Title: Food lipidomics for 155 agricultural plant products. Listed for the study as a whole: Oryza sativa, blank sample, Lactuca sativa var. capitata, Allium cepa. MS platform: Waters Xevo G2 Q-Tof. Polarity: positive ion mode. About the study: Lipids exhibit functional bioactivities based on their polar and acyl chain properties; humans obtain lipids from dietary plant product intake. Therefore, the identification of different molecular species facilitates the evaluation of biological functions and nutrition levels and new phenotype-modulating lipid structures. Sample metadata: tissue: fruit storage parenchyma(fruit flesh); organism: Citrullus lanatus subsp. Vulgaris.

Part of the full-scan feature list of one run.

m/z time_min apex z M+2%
183.150 3.21 4.8e2 - -
610.459 3.22 9.9e2 - -
568.428 3.22 5.0e2 - -
798.558 3.22 4.8e2 - -
571.446 3.22 4.2e2 - -
141.095 3.22 3.8e2 - -
628.454 3.22 3.7e2 - -
630.459 3.23 7.2e2 - -
199.171 3.23 6.0e2 - -
648.513 3.23 5.4e2 - -
788.545 3.23 3.6e2 - -
604.443 3.23 7.7e2 - -
622.497 3.23 6.1e2 - -
629.487 3.24 1.1e3 - -
551.421 3.24 5.5e2 - -
644.487 3.24 2.9e2 - -
564.426 3.24 8.1e2 - -
169.135 3.24 7.2e2 - -
384.365 3.24 8.2e2 - -
171.150 3.24 8.0e2 - -
251.123 3.24 5.5e2 - -
129.106 3.24 4.1e2 - -
628.481 3.25 3.5e2 - -
631.480 3.25 7.4e2 - -
601.414 3.25 5.0e2 - -
571.439 3.25 3.9e2 - -
622.505 3.26 6.7e2 - -
1147.835 3.26 7.4e2 1 -
396.369 3.26 6.0e2 - -
1159.841 3.27 1.1e3 - -
429.375 3.27 8.9e2 - -
589.436 3.27 3.3e2 - -
603.429 3.27 7.1e2 - -
1171.842 3.27 5.0e2 - -
662.499 3.27 3.1e2 - -
139.120 3.27 3.0e2 - -
606.476 3.28 6.9e2 - -
623.512 3.28 3.6e2 - -
568.437 3.28 3.3e2 - -
613.379 3.28 3.2e2 - -
1160.827 3.28 5.4e2 - -
1171.828 3.28 5.3e2 - -
600.411 3.28 4.5e2 - -
620.488 3.28 3.3e2 - -
1154.863 3.29 3.5e2 - -
207.160 3.29 3.3e2 - -
566.371 3.29 3.0e2 - -
400.412 3.29 3.0e2 - -
128.103 3.29 4.0e2 - -
158.156 3.29 3.1e2 - -
169.132 3.30 9.2e2 - -
627.470 3.30 7.2e2 - -
595.465 3.30 6.8e2 - -
568.422 3.30 6.6e2 - -
629.466 3.30 6.0e2 - -
142.124 3.30 5.0e2 - -
654.501 3.30 4.2e2 - -
620.462 3.30 3.3e2 - -
149.931 3.30 1.1e3 - -
575.431 3.30 1.0e3 - -
611.466 3.30 4.0e2 - -
614.391 3.30 3.4e2 - -
190.959 3.31 1.1e3 - -
301.218 3.31 4.3e2 - -
690.513 3.31 3.9e2 - -
190.955 3.31 8.6e2 - -
209.084 3.31 3.3e2 - -
631.477 3.31 3.1e2 - -
128.108 3.32 6.1e2 - -
171.149 3.32 7.3e2 - -
630.488 3.32 3.9e2 - -
114.090 3.32 3.2e2 - -
646.506 3.32 1.0e3 - -
155.119 3.32 4.4e2 - -
241.202 3.32 3.3e2 - -
568.413 3.33 6.5e2 - -
662.478 3.34 9.2e2 - -
567.416 3.34 8.5e2 - -
611.433 3.34 3.5e2 - -
800.579 3.34 3.1e2 - -
566.394 3.35 6.4e2 - -
369.380 3.35 6.3e2 - -
628.470 3.35 3.4e2 - -
615.395 3.37 1.1e3 1 -
392.285 3.37 1.0e3 - -
647.470 3.37 5.6e2 - -
589.443 3.37 4.3e2 - -
610.458 3.37 3.9e2 - -
413.264 3.37 3.2e2 - -
583.471 3.39 8.4e2 - -
385.384 3.39 6.4e2 - -
608.496 3.41 7.3e2 - -
714.508 3.41 4.1e2 - -
637.526 3.41 3.0e2 - -
608.484 3.43 7.2e2 1 -
636.513 3.43 6.6e2 - -
551.432 3.43 3.7e2 - -
583.422 3.43 3.1e2 - -
169.136 3.43 1.1e3 - -
167.036 3.43 7.3e2 - -
